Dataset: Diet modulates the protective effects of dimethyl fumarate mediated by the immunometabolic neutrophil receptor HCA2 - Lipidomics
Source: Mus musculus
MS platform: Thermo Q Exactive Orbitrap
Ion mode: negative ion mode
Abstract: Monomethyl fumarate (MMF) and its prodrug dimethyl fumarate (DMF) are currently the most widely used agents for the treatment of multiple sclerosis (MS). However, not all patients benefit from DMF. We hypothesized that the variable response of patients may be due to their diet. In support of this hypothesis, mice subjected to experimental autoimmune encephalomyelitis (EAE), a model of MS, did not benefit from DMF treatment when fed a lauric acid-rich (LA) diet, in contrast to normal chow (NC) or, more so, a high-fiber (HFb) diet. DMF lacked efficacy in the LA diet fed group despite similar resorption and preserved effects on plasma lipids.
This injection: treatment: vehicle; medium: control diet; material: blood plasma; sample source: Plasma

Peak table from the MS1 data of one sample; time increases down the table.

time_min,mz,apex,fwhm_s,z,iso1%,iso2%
24.41,1126.896,4.6e4,26,-,-,-
24.43,705.433,7.3e4,16,-,-,-
24.43,666.369,6.6e4,33,-,-,-
24.43,1192.990,5.0e4,185,1,87,-
24.43,722.432,4.1e4,19,-,-,-
24.43,690.450,3.9e4,27,-,-,-
24.43,1239.024,3.6e4,185,-,-,-
24.48,969.842,4.1e4,75,-,-,-
24.50,826.858,5.1e4,242,-,-,-
24.55,894.845,4.1e4,161,-,-,-
24.57,758.870,6.2e4,238,-,-,-
24.59,935.847,3.7e4,104,-,-,-
24.69,768.902,4.1e4,182,-,-,-
24.69,840.874,3.6e4,237,-,-,-
24.72,861.858,7.3e4,381,-,-,-
24.74,1190.757,5.3e4,512,-,-,-
24.74,962.835,4.0e4,193,-,-,-
24.79,901.853,4.1e4,148,-,-,-
24.86,753.855,4.9e4,8,-,-,-
24.95,799.872,5.4e4,198,-,-,-
25.00,867.858,3.8e4,97,-,-,-
25.02,1221.019,4.7e4,155,-,-,-
25.02,1277.082,4.0e4,219,-,-,-
25.02,1326.733,3.6e4,149,-,-,-
25.04,976.851,3.9e4,189,-,-,-
25.07,1155.933,4.0e4,282,-,-,-
25.10,772.885,3.6e4,213,-,-,-
25.12,1003.834,3.8e4,46,-,-,-
25.21,1149.791,3.7e4,354,-,-,-
25.24,807.884,5.2e4,428,-,-,-
25.24,690.883,4.4e4,281,-,-,-
25.28,1037.828,3.9e4,152,-,-,-
25.40,1154.930,4.7e4,96,-,-,-
25.54,1272.762,3.9e4,121,-,-,-
25.80,896.839,4.4e4,10,-,-,-
26.26,1465.972,7.7e4,7,-,-,-
26.26,1665.959,7.6e4,7,-,-,-
26.26,1565.967,6.8e4,11,-,-,-
26.26,1133.804,3.5e4,172,-,-,-
26.28,1365.976,6.2e4,9,1,37,-
